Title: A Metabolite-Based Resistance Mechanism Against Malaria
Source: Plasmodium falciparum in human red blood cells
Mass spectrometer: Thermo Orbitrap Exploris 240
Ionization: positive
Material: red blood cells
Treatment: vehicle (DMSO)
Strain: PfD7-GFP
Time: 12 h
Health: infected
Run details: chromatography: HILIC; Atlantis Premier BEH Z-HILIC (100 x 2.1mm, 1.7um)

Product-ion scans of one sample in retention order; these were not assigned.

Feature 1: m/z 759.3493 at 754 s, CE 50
**60-100%** 84.0803,110.0713,559.0110
**25-60%** 86.0954,160.9937,280.7088,485.2039,509.6557,735.8156

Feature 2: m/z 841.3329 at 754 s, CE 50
**60-100%** 837.2197

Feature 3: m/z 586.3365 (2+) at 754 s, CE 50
**60-100%** 442.5902,460.6025

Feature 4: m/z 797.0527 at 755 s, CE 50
**60-100%** 792.4767,794.0591
**25-60%** 777.5455

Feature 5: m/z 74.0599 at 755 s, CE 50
**60-100%** 46.0650
**5-25%** 74.0602

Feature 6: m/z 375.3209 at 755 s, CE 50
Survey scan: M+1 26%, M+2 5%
**60-100%** 72.3307,90.2611

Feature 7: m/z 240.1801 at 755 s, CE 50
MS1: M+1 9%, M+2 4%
**60-100%** 63.9505,88.0042,90.9595,133.8311

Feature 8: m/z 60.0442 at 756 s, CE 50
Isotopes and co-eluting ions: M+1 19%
**60-100%** 60.0443
**25-60%** 43.0178
**0-5%** 42.0338

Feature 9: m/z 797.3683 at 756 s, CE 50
**60-100%** 400.1476,420.3630,512.4713,522.6931,553.0984,554.0460,590.5889,646.5375,649.6768,658.6249,754.0549

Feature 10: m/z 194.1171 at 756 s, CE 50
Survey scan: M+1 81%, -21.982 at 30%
**60-100%** 135.0440,194.1173
**25-60%** 58.0652,107.0491
**5-25%** 55.0705

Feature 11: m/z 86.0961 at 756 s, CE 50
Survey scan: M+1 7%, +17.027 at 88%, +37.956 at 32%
**60-100%** 86.0961
**25-60%** 44.0494

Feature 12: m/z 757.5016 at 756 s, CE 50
**60-100%** 755.2216

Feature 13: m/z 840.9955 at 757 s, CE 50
**60-100%** 492.7688,540.7549

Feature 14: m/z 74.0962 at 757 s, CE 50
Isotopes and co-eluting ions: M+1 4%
**60-100%** 74.0963
**5-25%** 46.0650

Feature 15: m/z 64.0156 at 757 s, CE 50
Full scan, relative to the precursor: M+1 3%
**60-100%** 40.8171,40.8864,41.6485,41.9561,43.0510,43.3651,43.3905,47.5041,47.6872,48.7775,49.0339,49.3801,51.2118,53.8712,54.0095,55.3574,58.1158,60.3695

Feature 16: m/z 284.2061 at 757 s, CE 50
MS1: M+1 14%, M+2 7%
**60-100%** 51.8963,160.2684

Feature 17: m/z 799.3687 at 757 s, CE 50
**60-100%** 110.0715
**25-60%** 84.0806,86.0965,124.1229,682.9405

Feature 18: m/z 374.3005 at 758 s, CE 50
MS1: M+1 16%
**60-100%** 61.0185,63.8106,75.0243,84.3308,147.1291

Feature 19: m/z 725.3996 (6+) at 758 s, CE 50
**60-100%** 351.8857,418.3699,630.3818,653.4080,703.4266,816.6302,1014.4080,1595.1328,1614.4908,2421.6499,2479.2751,2844.9453,2987.5435,3120.8137,3496.6514,3537.7998,3630.9763,4098.1860

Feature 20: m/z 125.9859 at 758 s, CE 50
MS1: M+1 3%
**60-100%** 53.3942,63.6854,82.1595,84.9593

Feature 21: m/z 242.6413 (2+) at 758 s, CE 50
**60-100%** 58.0651,84.0808
**25-60%** 94.5670

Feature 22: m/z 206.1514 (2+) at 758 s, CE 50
**60-100%** 206.1524
**25-60%** 58.0652,59.1444,61.9420,69.7393,84.6824

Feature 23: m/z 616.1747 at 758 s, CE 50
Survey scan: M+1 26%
**60-100%** 498.1505,557.1613,616.1752
**25-60%** 497.1424
**5-25%** 151.1461,214.0841,378.8679,471.2313

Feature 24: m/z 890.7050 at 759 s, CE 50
**60-100%** 426.8525,479.7744,746.9083,767.4473,890.7081

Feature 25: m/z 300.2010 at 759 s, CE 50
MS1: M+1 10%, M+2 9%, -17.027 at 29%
**60-100%** 51.5284,82.3954,83.2319,90.9004,153.4527,154.8192,201.3305,228.4213,230.0496

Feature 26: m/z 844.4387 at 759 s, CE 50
**60-100%** 110.0717
**25-60%** 105.0561,120.0812,129.1025,467.5391

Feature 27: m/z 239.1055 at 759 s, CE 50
**60-100%** 89.0597
**25-60%** 88.4737,90.1694,94.8014,239.1071
**5-25%** 197.0954

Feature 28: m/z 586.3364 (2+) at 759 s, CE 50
**60-100%** 218.8640,268.3517

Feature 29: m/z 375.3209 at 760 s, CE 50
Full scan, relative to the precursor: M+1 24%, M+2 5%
**60-100%** 69.2513,107.3004,132.2289,132.2585,165.1215,232.1111,349.6256

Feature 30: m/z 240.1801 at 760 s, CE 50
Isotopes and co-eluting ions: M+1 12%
**60-100%** 54.6284,54.8267,58.2882,91.6176,143.8501
